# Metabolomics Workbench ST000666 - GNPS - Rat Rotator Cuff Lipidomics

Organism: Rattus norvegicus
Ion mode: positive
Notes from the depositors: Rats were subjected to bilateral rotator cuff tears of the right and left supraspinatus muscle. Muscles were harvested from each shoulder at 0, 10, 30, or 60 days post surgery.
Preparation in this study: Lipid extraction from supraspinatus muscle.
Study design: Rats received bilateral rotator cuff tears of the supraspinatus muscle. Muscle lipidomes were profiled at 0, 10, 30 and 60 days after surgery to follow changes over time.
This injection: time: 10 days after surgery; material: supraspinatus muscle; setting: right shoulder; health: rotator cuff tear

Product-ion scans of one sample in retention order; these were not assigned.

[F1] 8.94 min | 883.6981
{"peakList": [[184.0731,138],[734.6285,58],[793.6099,70],[846.6893,243],[872.7087,1000],[883.6923,355]]}

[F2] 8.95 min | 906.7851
{"peakList": [[573.4913,132],[577.5192,144],[578.5209,106],[599.5062,113],[605.4738,93],[606.4809,176],[607.4849,150],[632.4949,208],[633.4944,139],[846.6988,168],[853.7296,445],[872.7096,1000],[883.6962,579],[888.7477,497]]}

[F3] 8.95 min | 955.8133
{"peakList": [[59.0641,33],[577.5181,43],[578.5237,33],[606.4774,47],[607.4824,33],[632.4959,47],[633.5024,53],[853.7242,62],[871.7330,31],[872.7107,129],[883.6946,100],[888.7545,91],[906.7434,422],[955.8007,1000]]}

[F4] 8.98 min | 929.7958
{"peakList": [[59.0639,34],[599.5007,16],[600.5034,29],[613.4800,36],[614.4843,66],[713.5642,17],[853.7240,70],[871.4249,23],[894.7164,484],[902.4710,62],[929.7845,1000]]}

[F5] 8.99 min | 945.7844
{"peakList": [[59.0635,23],[894.7170,25],[902.4708,21],[929.4812,174],[929.7801,338],[945.7830,1000]]}

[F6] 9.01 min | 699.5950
{"peakList": [[397.3305,125],[409.3268,61],[423.3475,121],[429.3015,33],[441.2915,52],[577.5148,144],[591.5312,67],[647.4583,1000],[678.6675,39],[696.6091,347],[699.5932,636]]}

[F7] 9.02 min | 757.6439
{"peakList": [[59.0643,113],[337.2746,66],[397.3282,49],[409.3376,34],[423.3818,109],[577.5193,70],[579.5369,61],[647.4578,346],[685.6127,185],[696.6133,142],[699.4975,118],[699.5943,500],[720.6534,94],[757.6461,1000]]}

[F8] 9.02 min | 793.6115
{"peakList": [[197.0820,75],[355.1906,46],[423.3820,56],[577.5214,42],[579.5361,51],[647.4589,226],[652.5259,42],[685.6072,102],[696.6105,78],[699.5942,292],[720.6414,85],[757.5526,75],[757.6454,994],[793.6105,1000]]}

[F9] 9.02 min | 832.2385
{"peakList": [[197.0805,52],[281.0520,62],[355.0693,241],[647.4592,188],[652.5344,92],[685.6044,73],[696.6048,53],[699.5959,105],[729.5683,48],[757.5463,51],[757.6469,649],[793.5354,64],[793.6104,1000],[832.2395,952]]}

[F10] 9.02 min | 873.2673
{"peakList": [[59.0636,63],[184.0731,102],[299.0627,61],[355.0695,263],[429.0868,45],[647.4600,84],[652.5396,50],[685.6117,65],[699.5947,67],[757.6504,303],[793.5664,80],[793.6101,554],[832.2355,1000],[873.2664,332]]}

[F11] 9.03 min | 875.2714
{"peakList": [[184.0732,193],[355.0672,158],[699.5993,77],[757.5547,83],[757.6249,95],[757.6519,164],[793.6120,475],[832.2374,1000],[832.5701,110],[872.7080,437],[873.2585,520],[873.4618,92],[873.7099,267],[875.2715,244]]}

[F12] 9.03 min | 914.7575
{"peakList": [[597.4826,53],[599.5010,124],[601.5123,100],[647.4656,48],[757.6453,72],[793.6135,142],[832.2372,256],[872.7115,121],[873.2702,130],[873.7097,68],[874.7305,71],[875.2656,174],[879.7407,607],[914.7637,1000]]}

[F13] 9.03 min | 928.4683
{"peakList": [[59.0646,44],[597.4828,76],[599.5016,152],[601.5155,106],[617.5030,67],[632.4895,43],[793.6155,44],[832.2415,131],[861.7247,43],[873.2717,72],[875.2640,95],[879.7432,637],[914.7627,1000],[928.4776,371]]}

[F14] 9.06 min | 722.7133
{"peakList": [[59.0637,85],[264.2692,152],[282.2804,28],[407.3152,43],[423.3463,208],[425.3612,130],[449.3626,53],[575.4996,48],[589.5176,31],[603.5353,139],[617.5499,64],[628.6380,46],[646.6487,568],[722.7123,1000]]}

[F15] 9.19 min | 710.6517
{"peakList": [[265.2524,42],[383.3150,95],[409.3311,977],[411.3466,925],[437.3621,560],[439.3778,31],[577.5177,564],[605.5494,1000],[689.5682,155],[693.6046,31]]}

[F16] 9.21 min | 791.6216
{"peakList": [[184.0724,28],[383.3141,8],[409.3311,122],[411.3473,109],[437.3619,48],[577.5186,56],[605.5503,162],[606.5541,11],[650.5255,9],[710.6301,211],[773.5580,7],[789.1068,7],[791.6121,1000]]}

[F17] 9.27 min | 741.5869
{"peakList": [[409.3316,61],[435.3464,224],[437.3628,88],[439.3784,272],[463.3788,177],[549.4868,60],[575.5033,173],[603.5342,314],[631.5630,73],[736.6436,1000],[736.7283,58]]}

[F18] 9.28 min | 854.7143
{"peakList": [[59.0635,49],[355.1915,54],[356.1936,39],[386.2760,60],[691.6500,40],[736.6399,120],[741.5999,1000],[748.5698,164],[762.5798,44],[777.5693,320],[777.6692,589],[780.5980,133],[794.6106,52],[822.6461,92]]}

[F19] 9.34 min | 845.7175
{"peakList": [[551.5033,63],[589.4763,111],[779.5944,64],[793.6263,1000],[845.7165,300]]}

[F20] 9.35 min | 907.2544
{"peakList": [[355.0683,83],[356.0695,54],[429.0876,88],[430.0880,94],[575.5012,36],[591.4993,37],[615.4991,76],[871.7362,69],[888.7623,212],[903.7720,1000],[907.2570,985]]}

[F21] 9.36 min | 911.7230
{"peakList": [[355.0695,35],[356.0685,27],[429.0862,47],[430.0884,45],[575.4958,19],[576.5043,20],[729.5580,32],[793.6111,130],[821.6439,76],[888.7509,30],[903.7743,173],[906.7814,128],[907.2560,508],[911.7225,1000]]}

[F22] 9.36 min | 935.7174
{"peakList": [[576.5046,24],[729.5515,24],[793.6087,73],[821.6414,57],[903.7814,38],[907.2552,129],[911.2511,25],[911.7241,658],[935.7247,1000]]}

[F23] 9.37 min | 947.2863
{"peakList": [[907.2563,42],[911.7224,152],[935.7257,1000],[935.8201,175],[947.2820,299]]}

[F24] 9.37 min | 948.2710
{"peakList": [[59.0635,42],[907.2546,57],[911.7144,193],[935.6326,33],[935.7190,1000],[935.8259,159],[946.7480,176],[948.2802,666]]}

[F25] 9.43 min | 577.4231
{"peakList": [[149.1329,15],[197.0809,442],[203.1781,18],[237.1127,34],[263.1284,15],[495.3456,17],[509.3636,21],[517.3690,16],[535.3773,313],[545.3961,25],[559.4114,38],[577.4232,1000]]}

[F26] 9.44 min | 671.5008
{"peakList": [[197.0808,260],[237.1120,21],[603.4405,42],[627.4781,18],[639.4710,18],[645.4858,419],[653.4965,17],[671.5013,1000]]}

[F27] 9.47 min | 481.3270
{"peakList": [[181.0875,48],[182.0551,50],[197.0806,960],[235.0989,47],[237.1101,63],[245.1191,47],[263.1282,68],[367.2206,69],[395.2903,57],[399.2533,338],[409.2758,71],[423.2876,107],[441.3001,1000],[481.3304,584]]}

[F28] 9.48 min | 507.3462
{"peakList": [[173.1301,47],[181.0849,54],[195.0979,43],[197.0801,1000],[235.1237,52],[237.1119,109],[261.1153,47],[285.1539,41],[399.2581,189],[423.2917,96],[441.3014,572],[463.3251,53],[481.3307,606],[507.3453,769]]}

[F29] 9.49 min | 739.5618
{"peakList": [[411.3453,646],[439.3778,932],[440.3805,380],[465.3934,407],[466.3956,639],[550.4899,170],[551.5023,196],[577.5190,170],[578.5213,655],[579.5346,456],[606.5510,135],[659.4999,492],[712.6439,1000],[739.5661,297]]}

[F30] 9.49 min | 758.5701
{"peakList": [[184.0725,276],[411.3463,54],[439.3787,116],[440.3817,121],[465.3948,111],[466.3979,187],[550.4938,51],[578.5231,203],[579.5349,61],[659.5070,57],[712.6473,130],[739.5636,137],[739.6639,612],[758.5666,1000]]}

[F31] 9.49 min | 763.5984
{"peakList": [[184.0733,232],[439.3754,50],[465.3947,39],[466.3957,67],[578.5265,83],[606.5572,35],[712.6407,58],[739.5600,84],[739.6640,286],[758.5660,1000],[763.6052,485]]}

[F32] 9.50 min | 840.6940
{"peakList": [[543.4402,115],[545.4549,69],[547.4701,14],[569.4561,38],[571.4707,57],[573.4857,35],[595.4695,29],[597.4868,41],[599.5018,111],[758.5671,34],[763.6024,28],[777.6197,84],[823.6809,99],[840.7043,1000]]}

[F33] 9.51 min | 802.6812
{"peakList": [[263.2367,39],[465.3929,194],[467.4097,756],[491.4078,868],[493.4207,92],[505.4260,75],[519.4353,231],[522.5236,36],[547.4699,221],[575.5030,1000],[603.5392,129],[764.6762,889],[785.6620,40],[802.6889,548]]}

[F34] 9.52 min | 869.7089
{"peakList": [[519.4365,66],[543.4398,47],[551.5027,73],[565.4779,20],[567.4382,21],[577.5164,26],[591.4967,187],[599.5012,25],[623.5065,30],[845.6568,291],[847.6841,28],[847.7344,35],[864.7097,514],[869.7103,1000]]}

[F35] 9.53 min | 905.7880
{"peakList": [[59.0641,36],[569.4573,30],[571.4700,36],[575.5035,37],[577.5140,217],[591.4968,146],[593.4588,19],[593.5126,27],[617.5110,255],[873.7570,93],[890.7544,532],[905.7856,1000]]}

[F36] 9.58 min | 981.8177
{"peakList": [[281.0511,61],[355.0690,76],[429.0876,105],[430.0886,70],[491.4087,140],[493.4245,160],[503.1069,66],[504.1068,63],[519.4404,51],[573.4871,50],[601.5148,197],[790.6902,203],[964.7291,90],[981.8164,1000]]}

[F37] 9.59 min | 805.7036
{"peakList": [[59.0637,151],[184.0723,15],[243.1979,6],[519.4386,8],[621.4840,8],[622.4776,24],[622.5091,8],[745.6159,9],[745.6420,12],[746.4528,10],[746.4786,19],[787.5519,18],[787.6958,14],[805.6937,1000]]}

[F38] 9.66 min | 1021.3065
{"peakList": [[299.0604,51],[355.0705,53],[429.0884,118],[503.1052,97],[901.7584,192],[979.8057,95],[980.2701,1000],[1021.3027,536]]}

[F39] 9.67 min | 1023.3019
{"peakList": [[59.0638,37],[355.0674,24],[429.0884,30],[503.1064,34],[602.5920,34],[901.7592,78],[979.8062,52],[980.2775,561],[1020.8735,339],[1021.3027,775],[1021.7164,65],[1021.7555,23],[1023.3020,1000]]}

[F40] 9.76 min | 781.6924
{"peakList": [[59.0637,32],[265.2552,31],[465.3923,36],[467.4083,700],[493.4243,1000],[495.4360,305],[521.4557,452],[523.4727,88],[549.4878,325],[577.5175,917],[605.5421,32],[766.6897,948],[781.6913,269]]}

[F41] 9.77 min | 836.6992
{"peakList": [[184.0734,63],[467.4102,93],[493.4250,146],[495.4398,45],[521.4609,74],[549.4912,89],[551.5047,68],[577.5182,1000],[605.5503,75],[766.6893,205],[781.5524,48],[781.6593,95],[809.5894,218],[809.6608,738]]}

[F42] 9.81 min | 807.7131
{"peakList": [[184.0737,41],[263.2372,43],[491.4078,46],[493.4238,227],[495.4400,1000],[519.4406,882],[521.4553,239],[547.4706,851],[549.4860,84],[575.5019,954],[577.5253,35],[603.5328,153],[792.7013,266],[807.7134,222]]}

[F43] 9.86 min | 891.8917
{"peakList": [[535.4716,123],[559.4703,49],[561.4916,33],[575.5021,104],[607.4735,34],[623.5042,37],[863.7116,46],[877.7241,102],[880.7368,1000]]}

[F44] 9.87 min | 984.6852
{"peakList": [[575.4990,39],[823.6810,46],[863.7086,35],[877.7215,39],[880.7375,385],[891.6867,860],[891.7739,154],[899.7080,1000],[984.6830,817]]}

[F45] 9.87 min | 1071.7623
{"peakList": [[195.0355,443],[880.7316,125],[891.6858,277],[899.7078,1000],[950.7331,51],[984.6873,557],[984.7814,205],[1071.7554,355]]}

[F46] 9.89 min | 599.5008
{"peakList": [[245.2250,8],[263.2354,18],[519.4429,19],[547.4708,242],[597.4856,165],[597.6072,9],[599.5007,1000]]}

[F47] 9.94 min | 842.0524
{"peakList": [[184.0733,156],[261.2200,52],[523.4698,59],[545.4545,134],[573.4860,69],[780.5671,60],[780.7048,115],[782.5674,659],[782.6365,73],[783.6933,63],[786.5988,1000],[786.6685,73],[801.6107,102],[801.6918,613]]}

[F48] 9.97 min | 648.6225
{"peakList": [[197.0808,142],[252.2648,31],[264.2692,155],[535.3778,103],[535.4026,39],[535.4670,165],[602.5050,36],[603.2341,51],[603.4416,315],[603.5285,1000],[603.5887,62],[630.6119,69],[648.6279,343]]}

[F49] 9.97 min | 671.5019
{"peakList": [[197.0797,179],[252.2697,100],[264.2690,292],[535.3745,109],[535.4739,138],[603.4364,192],[603.4591,87],[603.5273,1000],[618.6182,93],[630.6074,116],[648.4703,58],[648.5022,104],[648.6267,600],[671.4932,244]]}

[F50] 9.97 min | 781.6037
{"peakList": [[197.0807,230],[264.2683,188],[535.3753,116],[535.4683,77],[535.4857,118],[603.4374,253],[603.5234,1000],[630.6155,235],[648.5062,125],[648.6270,591],[648.6545,105],[671.4978,233],[671.5179,314],[781.6108,588]]}

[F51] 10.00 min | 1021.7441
{"peakList": [[937.7877,693],[961.7928,296],[975.7364,1000]]}

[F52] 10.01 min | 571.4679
{"peakList": [[81.0752,33],[211.2059,31],[264.2673,78],[265.2719,106],[549.4796,1000],[549.5495,108],[571.4671,965]]}

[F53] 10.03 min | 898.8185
{"peakList": [[263.2358,51],[264.2397,40],[337.2722,35],[597.4844,86],[598.4872,259],[599.4954,644],[600.5007,1000],[601.5044,978],[602.5188,286],[603.5203,266],[863.7351,108],[880.7418,93],[881.7427,899],[895.9256,55]]}

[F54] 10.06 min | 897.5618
{"peakList": [[261.2214,47],[263.2371,62],[337.2737,51],[576.5055,42],[597.4851,314],[598.4885,395],[599.4989,1000],[600.5024,942],[601.5170,339],[602.5185,396],[862.7339,117],[879.7404,214],[880.7415,874],[894.9293,57]]}

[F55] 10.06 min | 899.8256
{"peakList": [[263.2361,36],[597.4849,69],[598.4897,183],[599.4987,514],[600.5045,1000],[601.5089,818],[602.5134,782],[603.5239,172],[604.5266,133],[864.7411,55],[880.7466,83],[881.7456,54],[882.7510,656],[896.9268,39]]}

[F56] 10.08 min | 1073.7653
{"peakList": [[195.0358,189],[970.7816,97],[978.7543,1000],[1073.7646,166]]}

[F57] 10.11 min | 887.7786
{"peakList": [[59.0642,97],[549.4873,135],[551.5009,57],[571.4703,19],[573.4834,28],[575.5005,27],[589.5087,17],[597.4858,72],[599.5013,32],[601.5102,17],[603.5289,31],[853.7231,27],[870.7516,140],[887.7755,1000]]}

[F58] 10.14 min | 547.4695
{"peakList": [[95.0866,9],[211.2055,17],[263.2363,13],[429.3690,145],[523.4708,238],[545.7425,10],[547.4706,1000]]}

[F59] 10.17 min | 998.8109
{"peakList": [[651.5331,93],[652.5331,43],[653.5432,45],[677.5414,31],[877.7241,103],[902.7273,69],[927.7365,1000],[937.7943,330],[943.7104,480],[943.8110,111],[981.7949,45],[987.8105,106],[998.8042,952]]}

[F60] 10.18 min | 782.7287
{"peakList": [[184.0728,135],[509.4531,30],[573.4856,1000],[782.7197,43]]}

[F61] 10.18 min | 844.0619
{"peakList": [[535.4682,171],[537.4850,539],[547.4680,80],[549.4877,69],[561.4846,615],[563.5001,130],[575.4998,641],[589.5168,88],[829.7216,49],[834.5922,31],[834.7518,1000]]}

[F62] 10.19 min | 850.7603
{"peakList": [[535.4721,148],[537.4862,407],[547.4730,77],[549.4849,48],[561.4850,521],[563.5029,112],[575.4993,515],[576.5002,57],[577.5127,64],[589.5198,85],[782.5728,83],[834.7537,1000],[843.7338,56],[850.7664,372]]}

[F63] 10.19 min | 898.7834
{"peakList": [[263.2360,159],[337.2729,111],[339.2884,117],[599.4975,978],[600.5341,135],[601.5126,911],[602.3215,95],[602.5556,213],[602.9282,76],[603.5249,148],[863.7450,212],[881.7524,1000],[895.9384,98],[898.7790,563]]}

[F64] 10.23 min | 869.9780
{"peakList": [[561.4850,853],[563.5023,1000],[573.4868,88],[575.5029,304],[587.5013,262],[589.5204,117],[601.5176,892],[603.5375,36],[843.7494,46],[860.7651,895]]}

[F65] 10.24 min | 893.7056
{"peakList": [[543.4766,31],[599.5019,183],[601.5178,44],[603.5358,30],[863.7496,51],[881.7576,1000],[893.7056,413]]}

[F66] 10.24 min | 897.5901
{"peakList": [[293.2266,48],[311.2371,90],[312.2403,54],[313.2736,56],[551.5018,768],[552.5048,1000],[576.5048,40],[600.5059,31],[623.5017,320],[624.5050,636],[880.7455,244],[881.7550,47],[893.7123,89],[894.9327,44]]}

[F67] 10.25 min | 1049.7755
{"peakList": [[195.0353,233],[263.2353,33],[577.5096,33],[599.4971,200],[600.5060,541],[601.5112,840],[602.5210,888],[603.5239,1000],[604.5370,90],[605.5391,100],[865.7518,46],[883.7652,177],[900.7908,80],[1049.7700,120]]}

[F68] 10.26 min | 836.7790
{"peakList": [[239.2362,34],[523.4713,467],[537.4854,36],[538.4889,80],[539.4933,73],[549.4872,1000],[551.5039,289],[562.4891,97],[563.4928,115],[576.5078,82],[577.5169,646],[579.5247,33],[822.7520,57]]}

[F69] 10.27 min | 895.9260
{"peakList": [[587.5032,427],[589.5187,1000],[591.5345,33],[599.5029,450],[601.5184,422],[869.7598,103],[886.7831,126]]}

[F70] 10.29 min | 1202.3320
{"peakList": [[195.0347,32],[221.0838,24],[239.0947,14],[281.0498,28],[295.1012,14],[299.0609,23],[341.0150,14],[355.0686,91],[429.0870,113],[503.1059,63],[979.7687,325],[1075.7883,71],[1185.3134,30],[1202.3345,1000]]}

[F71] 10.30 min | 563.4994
{"peakList": [[195.0341,832],[237.0816,1000],[279.0947,143],[473.1463,41],[473.1676,59],[473.3212,35],[563.4986,867]]}

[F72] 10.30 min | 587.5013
{"peakList": [[135.1177,15],[195.0342,189],[237.0821,279],[263.2390,18],[264.2729,23],[265.2453,18],[279.0891,19],[299.2606,19],[313.2678,16],[393.0467,44],[473.1510,35],[473.3749,26],[563.4999,492],[587.5007,1000]]}

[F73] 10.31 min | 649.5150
{"peakList": [[195.0368,64],[237.0826,119],[563.4993,365],[563.5628,31],[587.4980,1000],[649.5151,515]]}

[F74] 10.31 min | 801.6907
{"peakList": [[184.0701,94],[237.0835,101],[393.0326,55],[473.1295,31],[563.5013,380],[587.5005,1000],[649.5179,939],[649.5836,61],[649.6340,46],[801.6899,941]]}

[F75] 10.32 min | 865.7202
{"peakList": [[549.4871,135],[551.5016,402],[575.5018,982],[577.5184,103],[603.5400,47],[863.7726,1000],[865.7231,818]]}

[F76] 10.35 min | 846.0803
{"peakList": [[549.4844,54],[549.7598,36],[551.5020,1000],[625.5156,583],[651.5328,912]]}

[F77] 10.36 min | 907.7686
{"peakList": [[287.2372,13],[313.2732,15],[339.2882,13],[551.4977,19],[577.5179,192],[579.5339,11],[597.4854,10],[599.5028,58],[601.5166,43],[603.5327,20],[625.5155,83],[881.7554,30],[898.7847,158],[907.7636,1000]]}

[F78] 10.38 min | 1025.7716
{"peakList": [[195.0352,265],[601.5247,32],[627.5345,48],[629.5507,116],[651.5283,39],[653.5452,85],[673.5201,50],[950.8157,76],[955.7649,1000],[957.7908,62],[974.8152,713],[1025.7726,105]]}

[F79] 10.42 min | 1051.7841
{"peakList": [[195.0358,312],[941.8268,1000],[1051.7838,198]]}

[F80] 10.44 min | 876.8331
{"peakList": [[563.5035,76],[574.4901,106],[575.5002,409],[576.5058,700],[577.5110,952],[578.5212,646],[579.5248,680],[589.5178,79],[601.5179,208],[602.5217,767],[603.5253,1000],[604.5346,72],[605.5394,82],[859.7652,259]]}

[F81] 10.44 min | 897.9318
{"peakList": [[574.4902,102],[575.4987,364],[576.5053,730],[577.5095,980],[578.5211,697],[579.5233,777],[581.5416,71],[600.5040,132],[601.5175,209],[602.5203,858],[603.5244,1000],[605.5373,70],[859.7731,127],[876.7870,836]]}

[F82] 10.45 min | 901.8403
{"peakList": [[263.2372,91],[578.5206,70],[599.5000,614],[600.5036,796],[601.5148,798],[602.5179,991],[603.5308,894],[604.5342,1000],[605.5527,132],[606.5490,191],[628.5367,140],[866.7656,133],[884.7737,828],[898.9496,82]]}

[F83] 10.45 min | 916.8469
{"peakList": [[59.0639,91],[599.5020,297],[600.5054,522],[601.5181,444],[602.5208,757],[603.5330,658],[604.5361,1000],[606.5534,78],[616.5357,74],[617.5402,79],[618.5518,69],[619.5548,75],[628.5388,75],[884.7761,110]]}

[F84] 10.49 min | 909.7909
{"peakList": [[561.5220,37],[562.5258,46],[575.5023,46],[577.5148,26],[587.5000,30],[589.5170,287],[591.5328,294],[601.5167,269],[603.5311,65],[612.5381,27],[615.5346,55],[627.5327,22],[892.7806,44],[909.7850,1000]]}

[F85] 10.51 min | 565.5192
{"peakList": [[195.0345,327],[310.9955,58],[329.0039,126],[371.0524,1000],[565.5163,554]]}

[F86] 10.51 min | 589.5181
{"peakList": [[195.0347,27],[201.0421,22],[219.0535,8],[263.2389,15],[329.0068,27],[353.0352,7],[371.0529,194],[395.0734,49],[565.0731,14],[565.5146,172],[585.6661,7],[587.5027,117],[587.5347,167],[589.5168,1000]]}

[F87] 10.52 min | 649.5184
{"peakList": [[264.2675,40],[339.2880,30],[341.3037,48],[587.5272,52],[589.5167,339],[591.5278,1000],[627.5323,985],[631.6223,41],[649.5137,636]]}

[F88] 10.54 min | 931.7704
{"peakList": [[577.5159,8],[599.5009,53],[601.5169,43],[603.5321,8],[613.5147,6],[615.5326,54],[617.5490,118],[627.5333,10],[647.4961,7],[897.7881,28],[914.8138,117],[928.8232,7],[931.7684,1000]]}

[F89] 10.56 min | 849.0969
{"peakList": [[551.5001,857],[553.5066,210],[575.4988,401],[577.5169,32],[829.7211,1000]]}

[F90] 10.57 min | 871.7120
{"peakList": [[561.5218,188],[599.5051,62],[841.7609,44],[855.7398,1000],[858.7550,366],[871.7116,260]]}

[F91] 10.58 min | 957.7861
{"peakList": [[577.5129,12],[603.5330,103],[605.5490,101],[625.5216,21],[631.5631,66],[651.5341,136],[653.5477,109],[655.5646,51],[679.5677,13],[917.7892,9],[935.8006,88],[952.8322,298],[957.7844,1000]]}
